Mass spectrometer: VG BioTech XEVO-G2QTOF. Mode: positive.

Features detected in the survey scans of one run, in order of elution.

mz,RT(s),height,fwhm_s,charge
449.109,307,1.3e2,8,-
809.098,307,1.2e2,5,-
163.043,307,1.1e2,10,-
765.109,309,1.8e2,8,-
595.182,309,1.8e2,7,-
255.162,309,1.5e2,8,-
463.189,309,1.5e2,10,-
209.151,309,1.4e2,8,-
643.189,310,3.0e2,8,-
550.220,310,3.0e2,7,-
492.190,310,2.7e2,11,-
765.144,310,1.5e2,9,-
512.190,311,1.8e2,6,-
147.934,311,1.1e2,15,-
623.141,312,1.4e2,5,-
188.957,313,1.9e2,10,-
612.181,314,2.0e2,3,-
439.280,314,1.7e2,6,-
1115.304,314,1.3e2,6,-
495.202,314,2.1e2,6,-
169.976,314,1.8e2,12,-
147.929,314,1.3e2,18,-
704.139,314,1.1e2,12,-
764.257,315,1.6e2,4,-
1217.343,318,1.8e2,6,-
632.186,319,2.1e2,6,-
225.148,319,1.7e2,6,-
574.146,319,1.3e2,5,-
746.138,319,1.1e2,7,-
513.218,320,3.4e2,8,-
747.131,320,2.4e2,3,-
1219.359,320,1.4e2,4,-
650.202,321,2.1e2,5,-
630.258,321,1.6e2,8,-
125.058,322,1.6e2,5,-
535.207,322,1.5e2,3,-
153.125,322,1.2e2,5,-
363.100,322,1.1e2,5,-
169.088,322,2.2e2,6,-
553.214,322,2.0e2,5,-
163.038,322,1.3e2,10,-
110.018,324,2.4e2,8,-
185.153,324,1.7e2,6,-
128.952,324,1.4e2,12,-
155.104,325,1.7e2,16,-
503.216,325,1.5e2,4,-
549.225,325,1.3e2,5,-
111.520,325,1.2e2,5,-
186.955,325,1.9e2,4,-
504.208,326,1.1e2,4,-
549.211,326,2.4e2,4,-
309.014,326,2.3e2,3,-
579.208,326,1.7e2,7,-
581.187,326,1.1e2,8,-
127.039,326,1.1e2,4,-
580.201,326,1.0e2,4,-
639.192,327,3.3e2,5,-
440.210,327,2.5e2,3,-
112.015,327,2.1e2,7,-
174.076,327,2.1e2,2,-
188.954,327,1.5e2,9,-
317.194,328,3.5e2,3,-
492.286,328,2.3e2,2,-
155.107,328,1.4e2,12,-
183.135,328,1.3e2,7,-
90.506,328,1.3e2,4,-
145.052,328,1.2e2,4,-
548.213,328,1.5e2,9,-
97.030,328,1.4e2,3,-
513.210,329,2.0e2,5,-
491.169,329,1.6e2,5,-
147.929,329,1.5e2,7,-
431.233,329,1.4e2,5,-
503.207,330,2.6e2,10,-
265.179,330,2.0e2,8,-
495.200,330,1.9e2,12,-
185.151,330,1.4e2,9,-
188.958,330,1.4e2,12,-
209.159,330,1.4e2,6,-
586.228,331,2.9e2,6,-
503.217,331,2.7e2,8,-
761.127,331,2.4e2,11,-
1072.385,331,2.1e2,5,-
481.188,331,2.0e2,9,-
1054.382,334,2.3e2,7,-
190.958,334,2.1e2,9,-
586.252,334,1.2e2,5,-
499.192,334,3.4e2,9,-
1169.367,335,2.9e2,8,-
765.135,335,1.8e2,9,-
139.114,335,1.4e2,9,-
762.119,335,1.1e2,4,-
139.109,336,2.1e2,10,-
183.139,336,1.8e2,3,-
764.137,336,1.7e2,7,-
167.140,336,1.1e2,4,-
186.955,337,2.7e2,1,-
609.168,337,1.5e2,3,-
465.192,337,1.5e2,4,-
171.149,337,1.5e2,4,-
239.165,337,1.1e2,2,-
130.962,337,1.0e2,4,-
209.151,338,1.7e2,3,-
675.219,338,1.9e2,3,-
580.204,338,2.3e2,4,-
546.198,338,1.4e2,2,-
158.004,338,1.1e2,21,-
1289.485,339,2.2e2,4,1
113.017,339,1.3e2,1,-
967.387,339,1.2e2,4,-
609.145,339,1.2e2,2,-
967.365,339,1.2e2,3,2
1290.154,339,3.0e2,3,-
1289.848,339,2.6e2,3,1
147.926,339,1.4e2,1,-
139.987,339,1.1e2,2,-
1289.505,339,2.9e2,4,-
157.121,339,2.1e2,3,-
153.129,339,2.0e2,6,-
184.987,339,1.9e2,4,-
626.172,339,1.8e2,2,-
128.951,340,3.1e2,3,-
625.147,340,2.4e2,3,-
139.112,340,2.0e2,5,-
528.227,340,1.7e2,4,-
169.976,341,3.0e2,3,-
609.157,341,1.9e2,5,-
183.135,341,2.0e2,5,-
90.505,341,1.8e2,8,-
609.182,341,1.2e2,4,-
566.152,342,2.0e2,4,-
481.193,342,1.7e2,3,-
333.585,342,1.4e2,5,-
544.202,342,1.3e2,4,-
481.172,342,1.2e2,5,-
312.570,342,2.7e2,4,-
325.091,342,2.1e2,6,-
550.218,342,2.1e2,3,-
494.187,342,1.4e2,4,-
607.156,342,1.4e2,2,-
154.988,342,1.4e2,6,-
130.049,342,1.2e2,6,-
595.192,343,2.2e2,5,-
324.089,343,1.8e2,5,-
325.106,343,1.7e2,2,-
190.955,343,1.1e2,6,-
513.212,343,1.3e2,3,-
531.215,344,3.1e2,4,-
602.301,344,2.2e2,4,-
111.521,344,1.4e2,3,-
658.185,344,1.3e2,2,-
638.316,344,1.2e2,4,-
304.581,344,1.1e2,3,-
602.323,344,2.2e2,3,-
184.984,344,2.1e2,3,-
157.124,344,1.2e2,3,-
657.197,345,2.0e2,3,-
182.984,345,1.5e2,4,-
433.163,345,1.2e2,4,-
717.306,345,2.3e2,2,-
147.929,345,1.6e2,3,-
149.932,345,1.1e2,3,-
690.222,346,2.9e2,3,-
621.180,346,2.0e2,3,-
565.210,346,1.3e2,4,-
163.043,346,1.2e2,3,-
239.164,346,1.1e2,7,-
691.228,346,2.2e2,2,-
171.995,346,1.9e2,4,-
467.239,346,1.7e2,7,-
148.060,346,1.4e2,2,-
582.234,347,2.4e2,5,-
432.242,347,1.7e2,4,-
183.137,348,1.1e2,7,-
451.229,348,1.1e2,4,-
528.204,350,2.4e2,8,-
153.126,350,1.8e2,6,-
549.212,350,1.1e2,7,-
153.132,351,1.4e2,11,-
493.202,351,1.3e2,6,-
1022.376,352,3.5e2,5,-
239.164,352,2.3e2,5,-
591.151,352,2.2e2,7,-
612.195,352,1.9e2,8,-
613.268,352,1.8e2,4,-
1219.297,353,2.6e2,7,-
1234.366,353,1.6e2,8,-
749.122,354,3.3e2,8,-
745.136,354,2.0e2,10,-
493.182,354,1.4e2,11,-
225.189,354,1.1e2,7,-
567.226,355,3.3e2,9,-
652.199,355,2.0e2,11,-
1041.397,355,1.3e2,7,-
169.089,358,1.8e2,9,-
910.446,358,1.8e2,5,-
545.190,360,2.0e2,3,-
529.187,360,1.1e2,3,-
102.032,360,1.1e2,9,-
484.192,361,1.6e2,4,-
163.037,361,1.4e2,3,-
188.958,361,1.1e2,6,-
573.266,361,1.9e2,3,-
526.215,361,1.8e2,2,-
303.571,361,1.8e2,4,-
90.509,361,1.2e2,5,-
565.201,362,2.0e2,3,-
1070.391,362,1.6e2,3,-
565.213,362,1.8e2,7,-
151.112,363,3.2e2,2,-
171.138,363,1.3e2,22,-
155.071,364,2.8e2,4,-
147.115,364,1.2e2,5,-
169.123,364,1.1e2,6,-
133.101,364,3.3e2,4,-
184.986,364,1.7e2,6,-
182.986,366,1.4e2,4,-
139.987,366,1.8e2,3,-
600.299,366,1.3e2,4,-
112.518,366,1.4e2,1,-
163.040,366,2.4e2,4,-
157.999,366,2.0e2,3,-
90.506,366,1.5e2,4,-
113.016,366,1.5e2,3,-
111.518,366,1.3e2,8,-
623.209,366,1.2e2,1,-
186.956,366,2.4e2,10,-
111.522,366,1.8e2,2,-
239.167,366,1.4e2,1,-
511.193,366,1.3e2,2,-
139.112,366,1.1e2,4,-
169.976,367,2.2e2,2,-
149.930,367,1.6e2,2,-
1082.461,367,1.2e2,1,-
295.224,367,1.2e2,8,-
1082.316,367,2.0e2,1,-
128.952,367,2.6e2,2,-
581.201,367,2.2e2,2,-
153.129,367,2.2e2,5,-
1082.748,367,1.7e2,2,-
947.645,367,1.0e2,1,-
130.967,368,2.7e2,1,-
147.933,368,1.5e2,7,-
1262.883,368,1.4e2,1,-
139.990,368,1.4e2,1,-
241.181,368,1.3e2,1,-
223.986,368,1.6e2,3,-
609.162,368,2.6e2,1,-
186.983,368,1.4e2,1,-
295.221,368,1.3e2,2,-
191.164,368,1.4e2,3,-
130.008,368,1.3e2,1,-
169.086,368,1.1e2,7,-
229.119,368,2.1e2,1,-
553.198,368,2.0e2,1,-
553.181,368,2.3e2,1,-
131.532,368,1.3e2,2,-
171.137,368,1.3e2,1,-
154.989,369,1.4e2,5,-
183.139,369,1.3e2,2,-
516.238,369,1.3e2,2,-
213.146,369,2.7e2,3,-
191.161,369,1.6e2,3,-
1082.460,369,1.3e2,4,-
149.931,369,2.1e2,2,-
554.195,369,1.9e2,2,-
169.121,369,1.7e2,3,-
130.960,369,1.4e2,2,-
634.292,369,1.3e2,2,-
188.957,370,1.6e2,2,-
163.036,370,1.1e2,2,-
400.358,370,2.0e2,1,-
554.182,370,1.6e2,3,-
190.956,370,1.6e2,3,-
537.199,370,1.0e2,3,-
1082.751,370,1.6e2,2,-
563.199,370,1.2e2,3,-
561.288,370,3.2e2,2,-
226.175,370,2.0e2,1,-
498.221,370,1.8e2,5,-
148.059,370,1.7e2,1,-
113.015,370,1.2e2,6,-
515.228,371,3.6e2,4,-
111.521,371,1.8e2,3,-
1082.314,371,1.7e2,2,-
199.990,371,1.4e2,2,-
188.953,371,1.8e2,1,-
199.987,371,1.2e2,5,-
109.101,371,1.2e2,2,-
484.198,371,1.0e2,2,-
171.991,371,2.0e2,2,-
295.229,371,1.8e2,2,-
112.518,371,1.3e2,1,-
493.183,371,1.2e2,1,-
182.983,371,1.2e2,2,-
113.963,371,1.1e2,2,-
169.977,371,2.8e2,3,-
553.180,371,2.5e2,2,-
560.302,371,2.0e2,2,-
634.302,371,1.7e2,2,-
186.984,371,1.4e2,2,-
1082.605,372,2.1e2,4,-
567.163,372,2.0e2,1,-
102.034,372,1.5e2,5,-
158.001,372,2.2e2,2,-
183.135,372,1.7e2,1,-
186.955,372,3.0e2,2,-
532.245,372,1.7e2,2,-
609.184,372,1.2e2,3,-
512.210,373,2.3e2,2,-
163.038,373,2.2e2,3,-
493.184,373,2.0e2,3,-
467.235,373,1.3e2,2,-
565.224,373,1.1e2,2,-
1082.762,373,1.6e2,2,-
560.273,373,1.2e2,1,-
130.966,373,2.5e2,4,-
567.170,373,1.8e2,2,-
142.122,373,1.1e2,2,-
546.236,373,2.5e2,1,-
567.151,373,2.4e2,2,-
186.958,373,2.1e2,2,-
512.193,373,1.7e2,1,-
574.269,373,1.4e2,1,-
190.959,373,1.1e2,2,-
541.209,374,2.8e2,3,-
639.180,374,2.1e2,2,-
139.987,374,1.8e2,4,-
171.991,374,1.7e2,2,-
559.218,374,1.6e2,2,-
169.119,374,1.9e2,3,-
441.307,374,1.5e2,1,-
158.002,374,1.2e2,2,-
89.506,374,1.1e2,4,-
1083.320,374,1.2e2,5,-
130.049,374,1.1e2,6,-
111.523,375,1.6e2,1,-
512.204,375,1.6e2,2,-
223.986,375,1.5e2,1,-
133.101,375,1.3e2,2,-
251.140,375,1.3e2,2,-
609.172,375,1.2e2,1,-
102.034,375,1.7e2,9,-
169.977,375,2.6e2,2,-
112.517,375,1.9e2,4,-
90.507,375,1.6e2,2,-
675.253,375,1.3e2,4,-
148.062,375,1.3e2,4,-
147.932,377,2.0e2,4,-
188.954,377,1.6e2,6,-
1083.025,377,1.1e2,3,-
91.503,377,1.1e2,4,-
601.305,377,2.8e2,2,-
139.988,377,2.2e2,3,-
141.959,377,1.2e2,2,-
186.949,377,1.1e2,4,-
186.956,378,2.7e2,2,-
171.137,378,2.1e2,1,-
424.299,378,1.9e2,1,-
565.214,378,1.7e2,5,-
601.280,378,1.3e2,4,-
441.291,378,1.1e2,3,-
149.931,378,1.5e2,8,-
1082.626,378,1.2e2,1,-
184.988,379,1.8e2,4,-
745.315,379,1.3e2,2,-
511.201,379,1.9e2,3,-
130.969,379,1.5e2,4,-
220.173,379,1.5e2,3,-
549.167,379,1.1e2,4,-
169.121,380,2.4e2,7,-
169.978,380,2.3e2,3,-
121.099,380,2.1e2,3,-
209.154,380,1.5e2,3,-
1082.757,380,1.5e2,3,-
709.382,380,1.3e2,2,-
566.155,380,3.1e2,2,-
303.567,380,2.4e2,2,-
295.228,380,2.1e2,8,-
570.226,380,1.7e2,4,-
182.963,380,1.2e2,6,-
546.234,381,1.6e2,2,-
113.018,381,1.2e2,6,-
1070.428,381,1.7e2,3,1
190.956,381,1.6e2,3,-
154.990,381,1.3e2,3,-
449.114,382,1.2e2,3,-
566.145,382,2.0e2,2,-
109.102,382,1.5e2,3,-
549.181,382,1.1e2,2,-
185.149,383,2.0e2,2,-
173.120,383,1.8e2,1,-
1083.030,383,1.5e2,2,-
141.981,383,1.2e2,2,-
89.506,383,1.2e2,2,-
133.102,383,1.1e2,1,-
367.188,383,3.2e2,3,-
516.251,383,1.5e2,1,-
112.519,383,1.1e2,2,-
295.235,383,1.5e2,3,-
